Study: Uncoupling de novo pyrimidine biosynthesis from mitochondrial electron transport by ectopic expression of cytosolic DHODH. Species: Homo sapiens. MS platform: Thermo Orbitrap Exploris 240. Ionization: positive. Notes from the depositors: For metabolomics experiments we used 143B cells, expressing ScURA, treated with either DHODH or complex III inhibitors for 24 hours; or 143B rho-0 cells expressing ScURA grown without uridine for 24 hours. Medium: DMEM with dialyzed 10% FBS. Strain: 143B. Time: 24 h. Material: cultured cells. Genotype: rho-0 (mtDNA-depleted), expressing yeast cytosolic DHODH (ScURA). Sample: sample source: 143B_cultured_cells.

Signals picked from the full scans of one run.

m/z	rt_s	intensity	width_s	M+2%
342.044	391	1.3e6	18	-
171.113	393	1.8e6	5	-
247.058	394	5.6e6	6	2
104.071	394	3.2e6	3	-
100.076	395	2.5e6	9	-
194.085	396	1.9e6	16	-
104.071	397	4.5e6	8	-
122.081	398	7.9e6	5	-
194.102	399	5.4e6	13	-
122.081	401	5.9e6	4	-
171.113	401	2.4e6	10	-
205.068	402	1.9e6	11	-
204.123	403	1.5e6	13	-
102.128	405	1.3e6	15	-
122.081	406	4.1e6	7	-
203.139	408	1.4e7	5	-
171.113	408	2.2e6	5	-
100.076	410	2.5e6	13	-
310.113	412	2.4e6	10	-
332.095	413	1.8e6	12	2
203.139	414	2.6e7	7	1
120.065	414	2.6e6	4	-
204.142	414	2.6e6	6	-
100.076	414	2.5e6	6	-
171.113	414	2.4e6	9	-
104.071	417	4.7e6	7	-
194.085	417	2.5e6	6	-
190.107	418	1.7e6	32	-
102.055	419	5.3e6	4	-
74.060	419	4.8e6	4	-
349.118	419	1.7e6	24	6
100.076	420	2.6e6	6	-
234.077	420	2.8e6	10	4
406.132	420	1.5e6	20	-
194.084	422	3.3e6	6	-
122.081	422	2.3e6	9	-
120.065	423	8.8e7	8	1
212.095	423	3.9e7	17	-
102.055	423	1.1e7	6	-
74.060	423	1.0e7	8	-
258.099	423	2.0e6	24	-
102.055	427	1.1e7	5	-
104.071	427	6.1e6	7	-
194.084	427	5.5e6	6	4
171.113	427	4.9e6	11	-
194.102	427	1.9e6	10	-
276.196	427	1.9e6	56	-
180.087	427	1.3e6	23	-
100.076	428	2.8e6	13	-
147.076	428	2.5e6	14	-
126.022	429	3.5e6	9	-
247.140	430	2.7e6	9	-
469.198	433	2.0e6	22	6
258.101	433	5.9e6	15	-
104.107	433	2.8e6	4	-
64.528	433	2.4e6	9	-
259.107	433	2.3e6	14	-
258.095	433	1.3e6	14	-
258.110	435	7.5e8	15	1
515.213	435	4.0e7	9	4
104.107	435	2.9e6	9	-
336.087	435	1.8e6	16	-
184.073	435	1.5e6	16	-
125.000	435	1.2e6	11	-
90.055	437	2.2e7	4	-
537.195	437	1.1e7	10	3
259.108	437	1.5e6	6	-
129.066	438	1.4e6	3	-
90.055	439	2.3e7	7	-
120.065	439	8.4e6	8	-
133.080	439	1.9e6	4	-
280.092	440	1.4e7	23	-
296.066	440	1.5e6	16	-
132.077	442	5.3e7	9	1
194.084	442	2.9e6	19	-
90.055	443	3.2e7	6	1
132.077	444	5.4e7	7	1
129.066	444	2.5e7	5	-
147.076	445	2.0e7	3	-
666.132	446	3.2e6	10	8
340.154	446	1.4e6	8	5
129.066	446	3.0e7	6	1
84.044	447	2.4e6	4	-
405.209	447	1.3e6	8	-
132.102	448	3.6e7	4	-
101.071	448	1.7e6	4	-
100.076	449	2.7e6	13	-
169.058	450	4.1e6	11	-
147.072	452	2.9e6	7	-
358.164	452	1.3e6	13	-
101.071	453	4.5e6	6	-
148.073	453	2.8e6	4	-
132.102	454	1.5e8	6	-
293.145	454	1.4e6	9	-
114.091	455	1.1e7	6	-
147.076	456	4.6e8	11	1
130.050	456	1.2e8	7	1
148.080	456	2.7e7	13	1
84.044	456	1.2e7	11	-
131.053	456	6.9e6	7	-
189.123	456	3.2e6	6	-
348.070	456	1.9e6	12	-
132.102	457	2.0e8	8	-
101.071	457	5.0e6	9	-
343.190	457	3.7e6	18	-
148.073	457	3.4e6	8	-
115.075	457	1.6e6	13	-
130.050	458	1.0e8	6	1
114.091	458	1.2e7	10	-
147.072	458	3.4e6	11	-
664.116	459	1.3e7	12	5
133.105	459	1.3e7	14	-
132.105	459	1.5e6	13	-
123.055	461	1.6e6	14	-
132.102	462	1.8e8	5	-
189.123	462	5.3e6	8	-
147.080	462	1.8e6	6	-
190.071	462	1.7e6	4	-
194.084	463	2.8e6	7	-
184.073	464	8.6e7	5	-
309.089	464	1.3e6	12	-
308.091	466	1.2e8	11	5
615.175	466	5.8e6	11	8
148.080	466	5.4e6	3	-
637.157	467	1.3e6	12	9
194.084	468	2.2e6	5	-
90.055	469	5.5e6	8	-
190.071	469	5.2e6	9	-
330.073	469	4.7e6	17	6
148.080	469	3.6e6	7	-
118.086	469	2.1e6	5	-
114.091	469	2.1e6	7	-
104.071	470	9.9e6	7	-
87.044	470	1.4e6	8	-
148.063	472	1.7e6	7	-
104.071	473	7.4e6	7	-
118.086	473	3.2e6	6	-
491.157	473	2.8e6	16	-
361.183	473	2.1e6	8	-
206.055	473	2.0e6	4	-
513.139	473	2.0e6	8	-
148.060	473	1.1e8	10	1
212.095	473	2.0e7	34	-
216.063	473	4.1e6	9	-
194.084	473	2.4e6	19	-
171.113	473	2.0e6	25	-
262.051	474	4.9e6	23	-
184.067	474	3.7e6	6	-
102.055	474	3.5e6	10	-
106.050	474	2.5e6	4	-
399.129	475	2.5e6	8	-
100.076	476	2.8e6	62	-
184.073	477	1.0e9	6	-
106.050	479	5.2e6	6	-
185.071	479	3.8e6	11	14
184.073	481	1.3e9	4	1
367.139	481	2.4e8	10	2
368.137	481	1.5e6	10	-
86.096	481	1.5e6	9	-
125.000	481	1.4e6	12	-
550.205	482	1.1e7	7	3
76.039	482	2.4e6	11	-
147.076	483	6.5e6	4	-
578.227	483	2.8e6	8	-
184.083	483	1.9e6	7	-
106.050	484	3.4e6	5	-
389.121	484	3.1e6	14	-
395.161	486	5.7e6	18	-
427.106	486	3.8e6	15	5
428.179	486	1.7e6	10	-
245.113	486	1.9e6	11	-
206.055	488	4.0e6	20	-
184.069	488	2.4e6	5	-
132.102	489	1.9e6	7	-
209.139	489	1.2e6	10	-
130.050	491	2.3e6	19	-
146.165	491	1.8e6	15	-
185.077	492	6.5e6	4	-
361.208	493	1.5e6	9	-
171.113	496	2.0e6	9	-
231.098	499	1.8e6	10	-
173.021	499	1.2e6	7	-
399.144	500	2.0e7	11	4
365.106	502	2.3e6	18	-
104.071	505	3.5e6	23	-
184.073	506	4.6e7	10	-
171.113	506	2.1e6	7	-
630.071	507	1.2e6	13	5
608.089	508	6.4e6	10	5
212.043	510	3.6e6	9	1
239.139	510	1.4e6	376	-
212.095	511	2.2e7	31	-
194.085	512	2.5e6	28	-
190.107	513	1.2e6	29	-
277.139	513	6.1e6	8	1
428.037	513	4.2e6	12	3
100.076	526	2.5e6	11	-
438.843	526	1.4e6	23	4
416.861	528	3.6e6	15	-
144.982	528	2.3e6	15	45
335.074	528	1.9e6	10	2
223.075	536	3.6e6	12	5
74.096	537	1.4e6	21	-
100.076	542	2.6e6	10	-
242.642	550	2.0e6	4	-
74.096	550	1.7e6	7	-
617.948	550	1.5e6	38	-
194.085	551	2.0e6	7	-
171.113	552	1.8e6	8	-
618.074	554	1.4e6	37	-
212.095	555	2.6e7	15	5
100.076	555	2.6e6	5	-
213.098	555	1.9e6	15	5
508.003	556	2.5e7	11	3
184.073	556	3.6e6	7	-
529.985	558	2.3e6	18	-
242.642	559	8.2e6	11	-
104.107	562	3.4e6	5	-
171.113	562	1.8e6	5	-
74.096	562	1.8e6	5	-
104.107	565	5.9e6	4	-
277.103	567	2.0e6	8	-
104.107	569	7.9e6	10	-
100.076	569	2.5e6	15	-
305.098	570	2.1e6	8	-
171.113	571	1.6e6	12	-
74.096	572	2.0e6	17	-
265.112	575	3.4e6	21	5
397.165	575	2.0e6	18	5
100.076	577	2.5e6	12	-
194.085	578	1.2e6	9	-
74.096	584	2.2e6	11	-
171.113	591	1.6e6	13	-
248.076	592	4.7e6	8	1
194.085	593	1.3e6	16	-
502.003	597	1.5e6	9	3
484.976	597	1.4e6	10	3
74.096	603	2.4e6	20	-
171.113	607	1.6e6	16	-
100.076	610	2.5e6	14	-
194.085	611	1.2e6	17	-
171.113	616	1.5e6	8	-
306.093	619	1.4e6	8	-
100.076	621	2.4e6	13	-
74.096	623	2.5e6	21	-
100.076	627	2.3e6	7	-
171.113	634	1.6e6	12	-
212.095	637	9.3e6	24	-
100.076	638	2.6e6	26	-
171.113	638	1.6e6	6	-
194.085	638	1.4e6	23	-
523.998	639	3.2e6	11	4
74.096	639	2.7e6	4	-
171.113	651	1.5e6	13	-
74.096	653	3.2e6	7	-
74.096	658	3.2e6	11	-
137.071	662	4.8e6	7	-
74.096	664	3.2e6	4	-
176.971	666	1.6e6	8	-
137.071	668	2.5e7	6	-
100.076	669	2.5e6	13	-
171.113	669	1.5e6	19	-
246.181	669	1.5e6	12	-
74.096	671	3.5e6	9	-
137.071	673	3.2e7	13	-
138.074	673	2.5e6	16	-
176.971	673	2.1e6	8	-
198.953	674	1.3e6	7	-
171.113	678	1.5e6	5	-
100.076	680	2.5e6	17	-
74.096	684	3.7e6	10	-
104.071	684	1.4e6	206	-
176.971	685	2.7e6	11	-
194.085	685	1.5e6	20	-
171.113	685	1.5e6	5	-
147.113	686	4.2e6	11	-
156.077	687	3.0e6	12	-
176.971	689	2.9e6	5	-
194.085	692	1.4e6	8	-
100.076	693	2.4e6	4	-
198.953	697	1.5e6	7	-
176.971	698	3.6e6	8	-
100.076	700	2.5e6	4	-
175.119	700	1.6e6	4	-
171.113	700	1.5e6	10	-
198.953	701	1.5e6	20	-
176.971	702	3.9e6	7	-
171.113	705	1.6e6	15	-
175.119	712	1.7e7	11	-
74.096	712	4.3e6	6	-
194.085	714	1.4e6	21	-
176.971	715	4.3e6	10	-
156.077	716	3.3e6	58	-
176.971	723	4.6e6	10	-
74.096	723	4.5e6	10	-
100.076	729	2.6e6	16	-
198.953	732	1.6e6	17	-
176.971	733	5.0e6	4	-
100.076	735	2.6e6	7	-
176.971	740	5.2e6	7	-
171.113	740	1.5e6	4	-
74.096	744	4.5e6	18	-
198.953	744	1.6e6	15	-
171.113	744	1.5e6	5	-
194.085	744	1.3e6	5	-
100.076	745	2.6e6	14	-
176.971	750	5.4e6	11	-
276.196	752	1.7e6	379	-
171.113	752	1.6e6	16	-
100.076	753	2.5e6	6	-
176.971	761	5.7e6	9	-
100.076	761	2.6e6	15	-
176.971	763	5.9e6	4	-
198.953	763	1.7e6	16	-
194.085	765	1.5e6	32	-
171.113	767	1.5e6	8	-
198.953	768	1.7e6	8	-
176.971	772	6.1e6	11	-
100.076	772	2.6e6	5	-
74.096	773	4.9e6	12	-
100.076	774	2.6e6	6	-
74.096	775	4.6e6	6	-
198.953	776	1.7e6	5	-
171.113	777	1.5e6	5	-
176.971	782	6.3e6	7	-
171.113	784	1.5e6	13	-
176.971	788	6.3e6	8	-
100.076	788	2.7e6	15	-
352.935	795	4.9e6	152	-
198.953	797	1.8e6	20	-
171.113	799	1.5e6	11	-
176.971	800	6.7e6	10	-
100.076	800	2.7e6	12	-
74.096	802	5.4e6	24	-
198.953	804	1.8e6	8	-
171.113	805	1.5e6	4	-
176.971	806	6.6e6	6	-
212.095	807	1.1e7	203	-
194.085	807	1.5e6	27	-
100.076	808	2.6e6	13	-
176.971	810	6.6e6	4	-
194.085	810	1.6e6	7	-
74.096	812	5.1e6	4	-
171.113	813	1.5e6	9	-
74.096	816	4.7e6	4	-
176.971	819	6.8e6	9	-
100.076	819	2.7e6	8	-
176.971	823	6.8e6	4	-
100.076	827	2.7e6	24	-
171.113	828	1.5e6	8	-
176.971	830	6.7e6	7	-
74.096	832	5.2e6	9	-
194.085	833	1.6e6	34	-
171.113	836	1.5e6	21	-
176.971	838	6.7e6	13	-
374.917	839	1.9e6	163	-
74.096	848	5.1e6	9	-
198.953	848	2.4e6	45	-
220.935	848	1.6e6	13	-
100.076	849	2.7e6	6	-
74.096	851	5.2e6	6	-
396.899	853	1.5e6	38	-
100.076	854	2.7e6	4	-
74.096	855	4.7e6	4	-
220.935	855	2.5e6	37	2
242.917	856	1.9e6	24	-
100.076	857	2.7e6	12	-
128.953	857	1.9e6	5	-
74.096	858	5.0e6	37	-
264.899	858	1.5e6	33	-
171.113	860	1.2e6	6	-
146.165	861	2.9e6	15	-
62.982	861	1.5e6	4	-
198.953	862	1.6e6	10	-
128.953	865	3.5e7	3	-
168.946	866	1.7e7	5	-
128.955	868	2.0e6	4	-
62.982	869	1.4e7	5	-
62.982	873	1.6e7	10	-
658.775	873	1.4e6	13	-
340.882	874	3.0e7	14	2
380.875	874	1.7e7	13	2
486.839	874	6.0e6	13	4
252.928	874	5.2e6	15	-
508.847	874	3.7e6	13	4
654.830	874	3.0e6	12	-
592.829	874	3.0e6	13	7
676.812	874	2.4e6	13	4
614.811	874	2.2e6	13	-
128.953	875	1.0e8	14	1
234.918	875	7.7e7	15	1
274.910	875	6.2e7	15	2
318.900	875	1.3e7	15	2
424.864	875	9.5e6	13	3
402.883	875	9.2e6	13	3
208.938	875	5.7e6	15	2
486.865	875	5.6e6	13	3
552.811	875	4.7e6	13	4
570.847	875	4.3e6	13	-
526.883	875	3.5e6	14	5
